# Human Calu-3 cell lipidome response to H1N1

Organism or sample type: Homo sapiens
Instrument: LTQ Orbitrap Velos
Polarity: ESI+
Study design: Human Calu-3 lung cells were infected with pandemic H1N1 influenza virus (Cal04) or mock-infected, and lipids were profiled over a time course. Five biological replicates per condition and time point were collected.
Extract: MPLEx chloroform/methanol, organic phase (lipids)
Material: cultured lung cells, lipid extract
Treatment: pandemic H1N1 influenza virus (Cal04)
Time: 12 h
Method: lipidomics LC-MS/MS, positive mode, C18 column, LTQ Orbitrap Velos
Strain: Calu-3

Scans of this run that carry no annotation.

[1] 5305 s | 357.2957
strong (>30%): 115.0375 287.0033
medium (5-30%): 95.0843 96.0854 101.9757 109.0997 110.0014 116.9662 121.0996 134.9385 153.9697 162.8475 179.8591 207.9555 224.9755 242.9424 266.9929 271.0916 272.9126 273.9713 274.9641 286.8891 296.9177 302.9193 315.0074 332.9305

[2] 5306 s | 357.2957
strong (>30%): 245.1829 297.0906 339.2858
medium (5-30%): 113.0575 115.0594 132.9645 137.1012 167.1923 181.0885 189.1736 199.1854 215.0478 225.1781 227.0233 269.1813 283.2407 285.1943 299.1265 300.0992 311.3242 312.9696 314.0844 315.3326 321.2959 322.2197 340.3170 348.6723
weak (<5%): 169.0953

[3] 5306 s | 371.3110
strong (>30%): 111.0425 129.0529 133.0841 195.0332 355.0647
medium (5-30%): 101.0584 104.9910 106.0851 116.9668 147.0633 177.1099 207.9631 266.9976 268.2601 268.9457 285.0053 285.9028 297.1619 310.9929 329.0025 353.3102
weak (<5%): 135.0777 159.0142 204.8172 206.9660 328.8908 329.0797 353.2648

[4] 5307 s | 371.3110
strong (>30%): 259.1607 355.0928
medium (5-30%): 129.0359 147.0090 241.0880 311.0542 329.1192 353.2487 354.3923
weak (<5%): 111.0802 177.1371 223.1852 227.2456 239.1908 265.1701 268.3219 271.2774 283.2622 288.9293 297.0663 312.1414 313.1022 314.1618 315.1879 327.2845 328.1057 335.2511 362.2632

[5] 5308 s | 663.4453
strong (>30%): 495.2587 551.3199
medium (5-30%): 439.1966 607.3815
weak (<5%): 663.4468

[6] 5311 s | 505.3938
strong (>30%): 445.2493 487.3831 488.4115
medium (5-30%): 351.2686 357.2866 373.3055 387.3144 411.2538 442.0074 446.1063 447.1296 448.2545 461.3527 462.1653 463.1432 469.4216 496.5514
weak (<5%): 191.1154 227.0757 281.1724 323.0789 348.1576 365.2217 379.2839 420.2265 429.3243 431.4206 470.3891

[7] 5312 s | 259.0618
strong (>30%): 199.1963 217.0555 241.1746
medium (5-30%): 156.9709 173.2000 175.0722 183.0372 185.1313 189.0160 197.1932 209.0985 213.2576 215.2202 216.0608 222.9355 227.1395 230.1328 231.2922 242.0943 259.0609
weak (<5%): 109.1483 135.0096 152.1910 161.1040 186.8571 196.0100 199.9093 224.0696

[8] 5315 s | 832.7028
strong (>30%): 183.9764
medium (5-30%): 185.0443 576.7578 745.6348 772.2875 772.9581 773.6110 814.5930 815.5087
weak (<5%): 229.9940 281.1695 298.1133 355.1312 425.2557 488.3766 519.4232 531.2394 591.2158 594.5622 645.0904 664.1998 705.5955 709.7158 738.2069 743.6329 774.5743 797.6321 809.2407

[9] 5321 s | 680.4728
strong (>30%): 620.1760 624.4417 662.4739 663.5573
medium (5-30%): 368.2119 408.2040 452.4650 479.4995 483.5185 502.9380 568.5828 584.0505 591.3509 595.2581 596.2450 603.4849 607.3602 608.5583 617.1575 622.0974 634.1691 635.5469 636.4057 638.2447 645.5197 671.9987
weak (<5%): 177.0643 551.6857

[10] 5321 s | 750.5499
strong (>30%): 184.0706
medium (5-30%): 95.0842 185.0743 186.0755 314.8986 315.8975 316.8987 398.9880 399.9908 400.9912
weak (<5%): 93.0677 97.0987 100.1317 119.0840 124.9988 135.0792 148.8885 159.0771 173.0665 205.9617 398.1665

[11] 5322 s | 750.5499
strong (>30%): 184.0187 364.2415 390.2808 690.1444 691.2589 692.0156 692.9564 732.5475 733.4960
medium (5-30%): 185.0485 186.0774 309.3788 361.4127 387.0295 493.3738 518.2573 564.0053 609.7695 632.0038 663.4371 665.0334 668.9565 687.6312 705.6864 706.5845 707.3989 708.4142 731.5929

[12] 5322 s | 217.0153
strong (>30%): 217.0148
medium (5-30%): 155.0679 157.9323 158.9450 173.0781
weak (<5%): 111.0426 114.0898 115.0486 115.9222 129.0676 144.9810 147.1143 156.9480 157.0944 158.0094 171.1153 174.9682 175.1092 175.9431 175.9828 176.0121 177.0058 181.9954 189.0898 199.0936

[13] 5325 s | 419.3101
strong (>30%): 149.0211 360.8340
medium (5-30%): 103.9940 117.0683 123.0786 135.0785 222.9734 275.9697 318.9653 359.0409 401.3417 411.0529
weak (<5%): 97.0722 109.0996

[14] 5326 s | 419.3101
strong (>30%): 127.0691 275.0647 293.2013 401.3085
medium (5-30%): 148.9833 359.1312 361.0314 383.4208 402.2989
weak (<5%): 167.0757 194.9705 219.1125 221.1438 261.0935 289.1559 297.1758 301.2580 325.3001 329.8234 334.2519 335.0241 345.3720 362.1790 375.2216 376.1412 377.2280 378.2720 410.4987

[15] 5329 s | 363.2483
strong (>30%): 149.0209 220.9442 242.9411 262.9903 266.9983
medium (5-30%): 95.0841 107.0840 109.0995 123.1144 135.1143 139.9958 181.0224 205.9735 207.9707 222.9733 223.9781 224.9752 251.0432 264.9969 266.0012 266.9717 302.9721 305.0376 307.1068
weak (<5%): 133.0846 179.9174 221.9833 261.1093

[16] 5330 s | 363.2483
strong (>30%): 247.0125 302.9449 305.0718 345.1732
medium (5-30%): 99.0704 148.9144 195.0864 245.8511 265.1175 303.9765 319.2823 327.2400 346.0877
weak (<5%): 133.0216 177.0816 200.9395 261.2192 277.8994 281.1004 290.0130 299.1289 301.2180 307.2741 317.1353 320.0363 321.2388 331.0583 354.6561

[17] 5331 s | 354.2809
strong (>30%): 102.9987 175.0512 336.2485 337.2551
medium (5-30%): 118.1482 267.0780 294.0798 296.0591
weak (<5%): 125.0796 163.1835 181.9921 192.8715 194.1752 197.0562 210.2082 223.0674 233.2146 266.1429 267.9596 276.2642 280.1142 291.2595 292.3643 297.7877 309.3291 312.1340 318.2207 326.0783

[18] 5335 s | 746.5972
strong (>30%): 183.9983 605.5547
medium (5-30%): 547.3680 686.1432 703.3221 728.2424 729.5420
weak (<5%): 489.4282 491.1460 561.4255 602.4374 603.5474 615.7920 661.0070 661.9038 667.5326 687.2416 688.2024 689.0708 693.8131 700.5631 701.7891 704.6342 710.6940 711.4264 715.9490 717.7914 737.4991

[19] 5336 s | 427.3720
strong (>30%): 101.0585 111.0426 129.0529
medium (5-30%): 109.0998 147.0632 185.1147 295.1482 300.9502 312.9170 324.3224 353.1916
weak (<5%): 95.0844 104.9909 121.0990 139.1112 141.1503 197.7738 203.1248 210.7659 224.9763 234.1094 240.7609 259.0051 269.2040 356.9436 367.2040

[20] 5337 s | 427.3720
strong (>30%): 269.1700
medium (5-30%): 129.0276 287.1646 315.2163 367.1217 409.2702 410.1278
weak (<5%): 111.0980 141.1205 185.1108 203.2002 251.2414 255.1325 268.2537 287.9167 297.1921 309.2309 339.3043 343.2632 345.1317 353.2470 364.4218 368.0544 369.0994 384.0280 385.0435 418.4189

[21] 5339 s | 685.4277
strong (>30%): 429.1218 430.1190 667.3094
medium (5-30%): 341.1191 342.1252 355.1691 356.0988 600.2413 624.8430 625.4559 627.1108 641.3350 668.4028
weak (<5%): 359.0045 387.2318 446.1663 468.2152 503.1914 511.3971 555.3668 559.1992 565.6761 579.1276 622.0544 629.7068 649.1448 650.3743 677.1050

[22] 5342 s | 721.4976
strong (>30%): 183.9734 661.4381 703.6138
medium (5-30%): 185.0720 397.3081 415.3749 437.4467 441.1029 515.3724 559.5652 594.9630 595.6080 623.5585 633.8098 639.2306 643.5157 647.6094 660.4570 663.0365 677.4457 679.3584 686.3379 702.8981 704.4938 712.4072 713.1293
weak (<5%): 632.7662 682.5443

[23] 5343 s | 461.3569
strong (>30%): 149.0212 222.9731
medium (5-30%): 95.0838 97.1001 109.0997 111.1156 123.1156 137.9985 179.0241 197.0345 205.9704 207.9649 223.9744 224.9754 255.1159 403.2281 459.1818
weak (<5%): 93.8907 100.9665 102.9696 149.1322 195.0964 217.2140 229.8804 245.7611 320.9749 418.4550

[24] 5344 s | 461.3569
strong (>30%): 289.1602 303.2540 401.1960 403.2832 443.3594 444.2786
medium (5-30%): 99.1172 141.1589 148.9978 307.2055 321.3260 323.1237 329.1772 373.3294 376.3584 387.3148 388.3402 402.1812 404.2165 405.2560 417.2765 418.3302 419.3015 425.2881 429.3000 440.3809 452.7088 459.3185

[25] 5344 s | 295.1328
strong (>30%): 95.0842 109.0997 116.9660 123.0784 123.1151 137.1057 137.9982 161.9980 179.0242 193.0283 207.0959 207.9675 222.9723 224.9744 237.0531 277.1928
medium (5-30%): 119.0842 121.0997 135.1147 137.0942 149.1284 206.9681 208.9811 223.9806 251.9858 277.1330 277.1547 277.2356

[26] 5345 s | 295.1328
strong (>30%): 235.1088 237.0375 277.1966
medium (5-30%): 123.0734 135.1140 149.0691 177.1181 179.1552 209.1051 211.2597 231.1455 249.2138 251.2092 253.2189 259.2875 263.1938 267.3281 278.1301
weak (<5%): 127.1058 137.1395 139.0499 157.1164 159.1852 207.0982 210.2301 236.0428 239.2760 276.1650

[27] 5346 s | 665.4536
strong (>30%): 496.2619 497.2654 552.3233 553.3264 609.3883
medium (5-30%): 133.0839 309.2758 311.2903 495.2604 548.8607 566.8719 608.3827
weak (<5%): 127.9698 223.9591 232.9543 245.8428 266.9818 278.2164 302.2089 405.1310 440.1983 441.2023 492.6787 514.4391 556.3976 565.9468 589.0316 648.5312

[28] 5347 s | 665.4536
strong (>30%): 609.4397
medium (5-30%): 553.4633 605.3539 606.9856 608.3702 647.4047 648.4939
weak (<5%): 309.2172 311.3712 533.3561 551.6546 552.3295 580.4062 583.2704 589.4845 610.5354 619.3431 621.2126 629.5626 630.7573

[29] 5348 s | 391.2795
strong (>30%): 148.9324 279.0922
medium (5-30%): 113.0628 167.0142 261.0712 373.3052
weak (<5%): 251.1316 277.1557 319.1710 331.1175 333.2536 345.1733 355.3604 374.2375

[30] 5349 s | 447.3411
strong (>30%): 141.0178 289.0766
medium (5-30%): 85.0861 99.1178 307.2482 387.0848 389.0822 405.3271 429.3994 430.2537
weak (<5%): 149.0588 181.0258 268.1309 277.0926 279.1681 292.0319 306.2886 363.2828 373.1375 377.3358 403.1903 404.0849 406.2889 415.1637 416.6586 438.3639

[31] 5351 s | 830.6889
strong (>30%): 183.9629
medium (5-30%): 574.8423 812.4126 813.3855
weak (<5%): 386.2600 455.9379 489.2816 498.2620 546.4065 551.5942 560.5347 563.5277 565.3917 573.8082 584.4155 587.6934 647.7841 679.4458 689.8582 742.6218 745.6152 770.5724 771.4332 772.6932 794.6088 795.8464 799.6174 821.3929

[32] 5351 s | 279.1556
strong (>30%): 95.0844 149.0211 201.0434 205.9700 206.9711 207.9726 219.0524
medium (5-30%): 97.0637 107.0844 109.0999 121.0996 123.0787 123.0898 123.1153 135.1149 137.0937 139.1101 149.0948 163.1461 173.1312 202.0472 218.9038 222.9743 223.9744 235.9992 236.9993 261.1593 261.1972

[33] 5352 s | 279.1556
strong (>30%): 205.0367 219.0908 261.1129
medium (5-30%): 121.1012 124.0007 130.1066 161.0341 167.0610 168.0293 196.1037 197.1982 201.1278 203.1877 209.1413 211.2499 215.0476 221.0739 223.8694 225.1218 233.1029 235.0794 237.2154 243.3014 251.0719 259.3000 262.1006
weak (<5%): 165.0970 235.8670

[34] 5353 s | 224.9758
strong (>30%): 168.1868 207.2064
medium (5-30%): 137.1198 139.0268 164.9996 179.0470 180.9789 182.1252 183.0430 206.1912 208.2320
weak (<5%): 167.1689 195.1252 197.2483

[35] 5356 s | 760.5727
strong (>30%): 184.0006
medium (5-30%): 281.0673 505.2122 547.3829 700.3549 701.3241 702.4391 724.8998 742.6355 743.4924
weak (<5%): 282.0451 283.1220 371.1465 429.1680 430.2862 435.1501 503.2179 504.2977 619.6874 634.4900 655.4777 675.2616 680.3890 684.5345 703.2297 717.5929 730.3843 744.2992

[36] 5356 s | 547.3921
strong (>30%): 305.1338
medium (5-30%): 133.0842 193.0102 263.0143 292.2306 467.2117
weak (<5%): 95.0843 100.1106 109.0996 123.1152 134.0875 135.1143 165.0887 166.0920 167.0996 179.0235 205.9611 210.1803 220.1179 247.2035 265.0167 291.0054 291.2288 304.2716 358.7924 458.3553 547.3958

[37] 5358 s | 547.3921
strong (>30%): 305.0893 435.2124 530.3719
medium (5-30%): 323.1606 417.2640 487.0436 488.1979 489.3197 529.4573
weak (<5%): 193.0831 249.1769 262.9373 361.1878 379.1817 403.3124 459.4405 462.3030 463.2708 473.2247 484.7649 502.1635 503.2070 504.2565 511.5453 528.5555 531.3283 538.4092 539.3066

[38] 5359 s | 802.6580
strong (>30%): 184.0437 802.6591
medium (5-30%): 742.5328 759.6852 767.6561 784.6022 785.5488
weak (<5%): 307.3283 454.2813 494.3428 537.6771 551.3112 560.6149 573.8766 616.6585 661.7679 670.5298 685.2037 699.4772 700.6313 744.6774 757.7565 758.5255 764.9691 766.0670 766.8411 772.1553 772.7853

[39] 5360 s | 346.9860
strong (>30%): 286.3306 287.1436 289.1265 305.2071 328.2707 329.2013 330.1104
medium (5-30%): 107.9846 147.0963 177.0541 180.0634 205.1071 207.2322 219.0565 255.0674 259.0757 261.8875 263.1173 265.2209 269.1320 285.2322 301.1975 302.1791 304.2278 306.0096 310.8409 315.1476 317.1637

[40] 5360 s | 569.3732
strong (>30%): 457.2491 569.3713
medium (5-30%): 345.1255 466.9085
weak (<5%): 133.0847 135.0774 158.9557 188.1113 207.9876 214.9895 218.2378 260.9984 266.9822 267.0033 270.9547 327.1151 329.1097 346.2644 353.3214 450.9151 473.0848

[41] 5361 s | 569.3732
strong (>30%): 457.2499 509.2311 551.4082 552.3965
medium (5-30%): 302.3002 309.1852 429.1416 458.2663 483.8051 485.1436 493.4297 497.2468 506.1535 510.3406 511.2314 512.3033 525.2493 527.2888 534.3364 538.4106 550.7858 560.7034
weak (<5%): 412.3294 439.2585 464.1701 482.2531 487.2236 513.3725

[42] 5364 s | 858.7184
strong (>30%): 184.0143
medium (5-30%): 840.9355 841.7158
weak (<5%): 185.1209 409.2752 482.5860 513.5833 566.5328 573.6381 594.4760 602.4163 673.5532 675.9142 741.1769 764.2324 771.7228 781.0857 787.0674 798.8610 800.2610 801.0789 812.7139 816.0170 817.7029 822.6298 826.3632 829.7780 840.2417

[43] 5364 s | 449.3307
strong (>30%): 389.1691 391.1111 431.3620 432.3406
medium (5-30%): 141.1434 142.1797 179.0397 205.1362 281.2596 289.1137 290.1956 291.2944 335.2819 342.1898 343.3277 364.2350 367.1387 369.3868 390.1284 392.0721 393.0581 405.2664 406.1768 407.2347 408.1277 413.3588 417.3023 421.4474

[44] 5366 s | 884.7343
strong (>30%): 184.0152
medium (5-30%): 600.5070 602.6354 627.6961 628.5386 797.5049 799.6376 823.6962 824.7573 825.7024 849.1271 866.5610 867.6240
weak (<5%): 438.2418 577.4598 599.6270 601.7142 616.7201 630.6888 644.5895 656.6829 657.6393 671.7318 796.2659 826.7561 827.6608 856.1631 862.4757

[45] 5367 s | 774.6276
strong (>30%): 183.9727
medium (5-30%): 518.4205 714.7424 716.7815 731.5912 744.9457 756.8292 757.7009
weak (<5%): 238.0371 378.2311 390.2935 472.2605 537.6670 560.5190 629.6034 633.3536 642.5208 645.6642 653.5997 656.6687 687.4957 700.8439 701.7626 713.3049 716.1241 747.7059 751.8552 765.2247

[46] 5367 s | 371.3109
strong (>30%): 101.0582 111.0425 129.0528 195.0330 285.0059
medium (5-30%): 104.9908 106.0846 116.9664 133.0843 147.0631 224.9762 268.2594 268.9438 285.9019 355.0639
weak (<5%): 108.8716 123.0404 137.1378 205.9571 247.0290 277.0226 286.8824 309.2733 310.9955 328.8971 329.0818 353.2547

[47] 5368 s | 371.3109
strong (>30%): 259.1557 354.9589
medium (5-30%): 129.0078 146.9646 241.1032 311.0868 353.2387 371.3073
weak (<5%): 111.0916 177.1598 221.2577 223.1563 227.1744 253.1833 265.1524 268.3137 286.0841 289.0358 297.1643 312.0447 313.1297 314.0721 327.1159 328.1793 328.9781 336.1508 356.0761 362.2377

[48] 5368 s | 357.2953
strong (>30%): 115.0374 287.0032 357.2934
medium (5-30%): 93.0928 95.0844 106.0648 109.0996 151.1099 200.9544 205.9606 207.9672 209.0720 224.9754 261.0343 273.9723 287.9961 296.9158 305.1268 314.9197 315.0048 315.1729 332.9300 333.9406

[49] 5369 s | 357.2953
strong (>30%): 115.0725 245.1205 296.9610 339.2350 340.2549
medium (5-30%): 133.0403 185.1413 198.8640 213.2004 225.1559 227.1748 231.1111 247.2635 261.1810 272.2694 283.2731 287.2653 298.1172 299.1071 301.2229 311.3453 313.2065 315.0946 321.2531 322.3193 325.2511 327.0078 328.6945

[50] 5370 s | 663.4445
strong (>30%): 495.2586 551.3198
medium (5-30%): 439.1966 607.3815
weak (<5%): 663.4475

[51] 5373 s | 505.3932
strong (>30%): 445.1317 487.4458 488.3363
medium (5-30%): 251.2499 341.0391 347.0707 355.9291 379.1240 403.3300 417.3163 420.3628 446.0470 447.1793 461.4826 462.3182 463.0950 464.1896 469.3408 470.3921 476.3136 489.1383 496.8099
weak (<5%): 303.0228 405.3165 423.0346 431.2654 448.0569 472.1473
